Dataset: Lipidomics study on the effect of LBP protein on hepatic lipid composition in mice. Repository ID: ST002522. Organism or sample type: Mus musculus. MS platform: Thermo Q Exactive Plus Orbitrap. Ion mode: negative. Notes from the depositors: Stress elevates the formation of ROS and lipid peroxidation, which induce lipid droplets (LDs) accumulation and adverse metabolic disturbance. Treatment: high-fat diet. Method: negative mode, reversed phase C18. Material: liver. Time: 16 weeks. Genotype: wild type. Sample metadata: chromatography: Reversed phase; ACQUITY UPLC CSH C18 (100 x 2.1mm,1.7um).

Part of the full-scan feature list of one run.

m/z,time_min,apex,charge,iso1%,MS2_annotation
616.2810,3.10,7.1e5,1,28,
610.2640,3.10,4.0e5,1,25,
684.2679,3.10,3.3e5,1,30,
316.7367,3.35,1.4e6,-,-,
304.9120,3.85,5.3e5,-,-,
310.9287,4.01,5.0e5,-,-,
465.3010,4.19,4.5e6,1,31,
533.2882,4.19,7.7e5,1,31,
242.9416,4.31,7.0e5,1,6,
320.8840,4.53,3.3e5,-,-,
440.8859,4.58,3.3e5,1,10,
318.7349,5.16,7.7e5,-,-,
923.5005,5.25,3.0e5,1,50,C45H81O15P2-
605.4029,6.12,3.8e5,1,39,C35H57O8-
378.9157,6.26,7.0e5,-,-,
514.8896,6.26,4.1e5,-,-,
817.4981,6.37,3.0e5,1,52,C46H75O10P [M-H]-
446.9027,6.42,4.5e5,-,-,
764.5459,6.55,3.7e5,1,39,
574.4478,6.82,1.1e6,1,35,
618.4741,6.98,6.9e5,1,41,
235.9242,6.98,6.8e5,-,-,
394.8879,7.07,5.8e5,-,-,
881.5133,7.09,2.9e5,1,48,PI 38:6; C47H79O13P [M-H]-
850.5406,7.18,3.3e5,-,-,
819.5138,7.25,6.5e5,1,54,PG 40:7; C46H77O10P [M-H]-
224.8016,7.29,5.1e5,-,-,
226.7992,7.29,4.1e5,-,-,
850.5407,7.36,4.1e5,1,45,
1370.7705,7.36,4.0e5,1,68,
704.4468,7.43,3.3e5,1,39,
795.5140,7.52,4.6e5,1,46,PG 38:5; C44H77O10P [M-H]-
316.9455,7.54,6.4e5,-,-,
769.4985,7.56,3.3e5,1,49,
326.9010,7.56,2.9e5,-,-,
881.5134,7.59,1.6e6,1,50,
588.4632,7.59,1.3e6,1,37,
694.4258,7.61,3.7e5,1,35,C34H65NO11P-
664.4160,7.61,3.2e5,1,33,
898.5554,7.63,6.0e5,1,67,PC 42:10; C50H80NO8P [M+HCOO]-
